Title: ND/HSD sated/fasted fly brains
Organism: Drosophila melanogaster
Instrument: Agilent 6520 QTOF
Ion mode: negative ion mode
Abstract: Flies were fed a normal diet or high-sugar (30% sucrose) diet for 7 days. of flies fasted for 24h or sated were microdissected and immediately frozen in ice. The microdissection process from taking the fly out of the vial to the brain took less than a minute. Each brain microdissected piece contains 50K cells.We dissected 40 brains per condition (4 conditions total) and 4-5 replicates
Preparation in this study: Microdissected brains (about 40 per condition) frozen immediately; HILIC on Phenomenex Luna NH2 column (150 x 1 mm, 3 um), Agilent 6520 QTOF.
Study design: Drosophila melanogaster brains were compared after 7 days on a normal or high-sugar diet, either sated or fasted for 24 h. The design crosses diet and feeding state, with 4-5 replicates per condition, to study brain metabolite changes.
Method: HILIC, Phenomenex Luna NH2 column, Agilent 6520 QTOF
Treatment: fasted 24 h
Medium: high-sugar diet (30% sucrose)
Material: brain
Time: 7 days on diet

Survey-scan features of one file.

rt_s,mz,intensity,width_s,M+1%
362,323.189,1.9e4,37,24
364,806.489,3.0e3,43,-
368,325.184,2.6e3,43,-
370,225.185,5.0e3,41,-
372,179.056,3.8e3,64,-
373,248.974,3.2e3,21,-
374,743.542,2.0e3,146,-
379,447.133,3.3e3,37,28
387,203.082,3.2e3,33,-
387,213.185,2.5e3,37,-
396,114.056,6.3e3,54,-
397,164.071,2.5e3,43,-
409,377.084,2.2e3,101,-
413,200.173,4.3e3,37,-
418,199.170,2.8e4,38,-
440,208.934,2.2e3,48,-
454,258.921,2.1e3,159,-
460,136.936,3.0e3,167,-
461,175.043,1.4e4,328,14
461,336.898,3.0e3,153,-
470,339.228,7.1e3,16,20
475,171.138,7.5e3,16,-
483,232.923,4.0e3,152,-
483,285.099,2.2e3,83,-
493,208.934,2.3e3,50,-
497,955.972,3.1e4,5,-
497,1040.039,3.0e4,4,26
497,982.993,1.6e4,5,-
497,957.969,1.0e4,4,-
500,157.125,3.7e4,6,14
502,207.074,8.0e3,8,-
502,267.074,3.0e3,14,16
511,207.069,8.5e3,155,-
512,207.011,2.1e3,6,20
516,966.997,1.4e4,64,22
516,966.000,1.2e4,64,-
520,119.036,8.7e3,141,-
520,227.201,2.6e3,55,16
521,267.073,4.0e3,36,-
522,143.107,9.2e3,10,9
524,110.976,4.1e3,8,-
525,248.972,3.1e3,60,-
526,1040.038,8.9e3,93,31
526,255.233,4.1e3,121,-
531,996.011,5.7e3,59,-
532,208.934,2.2e3,29,-
533,599.319,5.6e3,12,33
535,585.339,2.4e3,10,32
536,232.923,3.8e3,33,-
539,982.994,6.4e3,64,22
539,329.190,2.3e3,11,-
539,956.975,2.3e3,60,-
539,1000.925,2.0e3,67,-
542,597.303,1.1e4,16,33
547,129.092,2.4e3,14,-
549,816.573,9.5e3,11,42
550,814.559,2.0e4,11,49
551,812.544,1.2e4,11,49
552,595.288,1.8e4,13,29
554,772.547,4.3e3,10,48
555,593.272,6.9e3,13,28
555,571.287,2.9e3,11,29
555,770.532,2.5e3,11,50
556,810.524,5.0e3,12,42
557,788.541,9.4e4,13,37
558,699.496,2.5e3,12,-
559,808.509,9.4e3,13,48
559,824.482,3.8e3,14,49
560,786.528,3.0e5,14,43
562,569.272,3.4e3,19,34
563,806.494,8.5e3,15,48
563,822.468,3.5e3,15,44
563,772.528,2.1e3,5,-
565,784.513,2.7e5,14,43
566,180.066,4.8e3,22,-
566,182.012,4.1e3,26,-
567,695.463,2.2e3,13,49
567,772.514,2.2e3,13,-
569,804.478,7.9e3,19,49
570,782.497,2.9e5,14,41
570,820.452,4.0e3,17,-
571,760.511,3.4e4,15,44
572,693.449,2.8e3,14,47
572,819.441,2.2e3,17,-
573,780.482,3.4e5,13,43
574,758.496,5.5e4,14,43
574,802.463,9.2e3,17,48
576,818.437,4.2e3,16,-
577,778.466,1.6e5,13,45
577,756.481,5.4e4,12,43
577,816.424,2.7e3,15,45
578,800.449,6.1e3,14,46
580,754.465,2.0e4,11,43
581,734.495,3.6e3,14,43
582,732.480,7.0e3,11,42
583,247.043,2.6e3,105,-
584,730.466,4.6e3,10,42
588,728.451,2.3e3,12,53
589,232.924,4.7e3,12,-
596,208.934,3.0e3,96,13
597,232.923,5.2e3,9,-
601,242.176,3.9e3,15,22
611,286.976,2.7e3,19,10
614,124.007,1.3e5,18,3
614,271.003,8.0e3,16,-
614,248.972,4.5e3,68,-
614,136.936,3.6e3,106,-
614,249.024,3.2e3,16,-
627,876.956,2.3e3,22,65
642,167.043,2.2e3,20,-
643,145.061,9.1e3,22,9
665,232.924,8.6e3,63,-
667,172.957,1.6e4,120,-
668,286.911,3.5e3,59,-
681,194.939,2.3e3,83,-
682,116.963,3.6e3,41,-
686,176.044,2.2e3,21,-
687,188.939,3.6e3,11,-
690,176.983,5.6e3,26,14
690,246.898,2.0e3,11,-
693,154.061,7.0e3,40,-
696,258.847,2.4e3,20,-
701,256.851,2.5e3,19,-
703,722.473,3.0e3,11,90
705,164.038,2.2e3,12,-
707,723.480,6.1e3,17,84
708,522.281,2.8e3,13,37
712,710.471,3.4e3,19,81
715,208.844,3.3e3,18,-
715,276.932,2.4e3,24,-
715,260.918,2.0e3,21,-
716,558.592,4.9e3,20,-
716,257.924,3.8e3,23,-
716,386.714,3.5e3,19,-
716,618.548,3.4e3,17,-
716,324.762,3.3e3,20,-
716,794.421,3.0e3,21,-
716,388.711,2.1e3,19,-
717,268.800,2.4e4,19,-
717,258.920,1.6e4,18,-
717,270.797,1.5e4,19,-
717,266.803,1.4e4,20,-
717,92.928,1.1e4,28,-
717,330.918,1.0e4,19,29
717,444.672,7.7e3,20,-
717,94.925,7.2e3,28,-
717,502.631,7.0e3,21,-
717,326.758,6.8e3,20,-
717,442.676,6.7e3,19,-
717,150.886,6.6e3,19,-
717,152.883,5.9e3,25,-
717,500.634,5.8e3,20,-
717,562.586,5.7e3,21,-
717,328.756,5.4e3,20,-
717,384.717,4.0e3,20,-
717,210.841,4.0e3,22,-
717,259.920,3.2e3,21,-
717,506.626,3.0e3,20,-
717,620.546,3.0e3,20,-
717,330.753,2.6e3,21,-
717,792.425,2.5e3,20,-
717,314.903,2.5e3,18,-
717,440.678,2.5e3,18,-
717,154.880,2.1e3,26,-
718,272.794,5.2e3,18,-
718,504.628,5.1e3,21,-
718,446.669,4.8e3,20,-
718,312.908,4.3e3,20,-
718,564.584,3.2e3,20,-
718,208.933,2.7e3,32,-
718,247.040,2.6e3,38,-
718,498.637,2.1e3,21,-
719,520.266,3.4e3,12,26
719,622.543,2.0e3,17,-
721,955.972,1.3e4,34,22
721,560.589,6.2e3,21,-
724,796.419,3.0e3,19,-
724,329.922,2.5e3,22,-
725,518.251,2.2e3,15,-
726,1033.987,6.9e3,24,21
726,250.833,2.1e3,7,-
727,258.847,3.1e3,10,-
727,256.850,2.9e3,8,-
727,316.806,2.2e3,8,-
727,314.809,2.0e3,4,-
729,198.892,2.5e3,17,-
732,386.940,3.3e3,28,-
732,304.856,2.3e3,27,-
735,118.969,3.1e3,50,-
735,469.025,2.0e3,26,-
736,116.971,9.4e3,34,-
736,305.022,8.7e3,35,12
736,387.025,6.1e3,30,-
736,344.935,2.1e3,18,-
737,141.016,8.9e4,50,5
737,59.015,2.0e4,48,-
737,246.980,9.4e3,55,-
737,223.019,5.9e3,41,11
737,181.008,3.5e3,55,-
737,450.976,2.6e3,36,-
